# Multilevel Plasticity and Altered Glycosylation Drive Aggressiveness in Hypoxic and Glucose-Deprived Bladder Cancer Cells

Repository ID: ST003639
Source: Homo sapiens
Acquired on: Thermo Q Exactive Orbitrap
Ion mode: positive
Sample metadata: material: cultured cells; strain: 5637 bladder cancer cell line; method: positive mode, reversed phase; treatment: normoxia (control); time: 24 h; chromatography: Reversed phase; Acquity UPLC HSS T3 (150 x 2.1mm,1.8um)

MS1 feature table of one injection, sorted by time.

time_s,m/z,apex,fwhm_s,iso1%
772,174.1892,5.1e4,27,-
772,151.1118,4.3e4,22,-
772,174.1198,4.0e4,12,-
773,401.3411,3.4e5,5,33
773,500.4251,6.1e4,117,-
773,150.0434,5.6e4,28,-
773,139.9876,5.3e4,94,-
773,220.1822,4.3e4,26,-
775,617.4734,5.7e4,19,-
775,591.4579,5.6e4,65,-
775,485.4908,5.4e4,32,-
775,775.6014,5.1e4,31,-
776,136.0386,2.8e5,7,-
776,312.3258,2.1e5,9,-
776,204.1020,6.6e4,182,-
776,261.1306,4.7e4,70,-
776,770.5966,3.8e4,12,-
778,541.4981,4.6e4,13,-
778,174.0668,4.3e4,5,-
779,196.1262,4.4e4,39,-
779,150.0309,4.4e4,17,-
780,602.5407,6.6e4,163,-
782,121.0511,3.2e5,283,-
782,321.3148,7.3e4,5,-
782,130.1642,5.6e4,39,-
782,154.1227,5.3e4,65,-
782,507.4576,4.7e4,66,-
782,174.1355,4.7e4,23,-
782,546.5029,4.4e4,27,-
783,860.6058,1.2e5,11,46
783,112.0509,9.0e4,302,-
783,135.0135,5.4e4,15,-
783,171.0991,5.2e4,74,-
783,166.0486,4.8e4,35,-
783,198.1851,4.5e4,8,-
783,493.4597,4.5e4,27,-
783,170.1539,4.5e4,17,-
784,139.0611,6.7e4,81,-
784,549.5610,6.4e4,46,-
784,148.1120,6.1e4,22,-
784,130.1987,6.0e4,137,-
784,210.0405,4.8e4,16,-
784,195.0653,4.6e4,16,-
784,566.5852,4.4e4,11,-
784,814.6286,4.3e4,22,-
784,189.1102,4.1e4,20,-
784,302.1442,4.0e4,9,-
786,538.5189,3.6e5,16,-
786,520.5093,1.6e5,19,-
786,573.5600,5.5e4,23,-
786,507.4757,4.5e4,27,-
786,498.4097,4.2e4,18,-
787,136.0380,2.5e5,7,-
787,136.0033,1.5e5,9,-
787,556.4622,6.3e4,31,-
787,703.5724,4.6e4,13,-
788,90.0919,5.8e4,118,-
788,174.0665,4.7e4,19,-
788,175.0814,4.6e4,16,-
788,588.5702,4.6e4,12,-
788,317.1148,4.4e4,26,-
788,136.9821,4.1e4,8,-
790,587.5611,4.2e4,15,-
791,130.1197,6.0e4,102,-
791,447.3468,5.0e4,15,-
791,590.4977,4.8e4,19,-
792,552.5256,3.4e5,309,-
792,564.5252,3.3e5,305,-
792,136.0047,2.4e5,8,-
792,156.0515,1.3e5,243,-
792,410.3174,6.7e4,7,-
792,159.1572,5.8e4,140,-
792,184.0731,5.8e4,7,-
792,471.4752,5.4e4,15,-
792,509.4916,5.3e4,19,-
792,589.4990,5.0e4,11,-
792,485.4906,4.9e4,28,-
792,649.5340,4.5e4,9,-
792,728.5203,3.8e4,24,-
795,136.0302,3.3e5,47,-
796,128.0818,5.0e4,7,-
798,256.2633,9.6e4,12,-
798,536.5483,6.1e4,89,-
798,830.5670,6.0e4,16,-
798,178.1589,5.9e4,22,-
799,86.0970,5.0e4,35,-
799,124.0761,4.2e4,7,-
800,538.1444,2.3e5,7,46
800,521.1178,1.0e5,5,-
800,150.0434,5.5e4,26,-
800,130.1642,5.2e4,15,-
800,174.1356,4.7e4,23,-
802,534.4577,5.4e4,9,-
802,137.1069,5.3e4,106,-
802,615.5146,5.1e4,47,-
802,184.0731,5.0e4,22,-
802,438.3783,4.1e4,11,-
802,121.0651,3.6e4,13,-
803,757.5546,9.8e4,187,-
803,170.1539,5.0e4,12,-
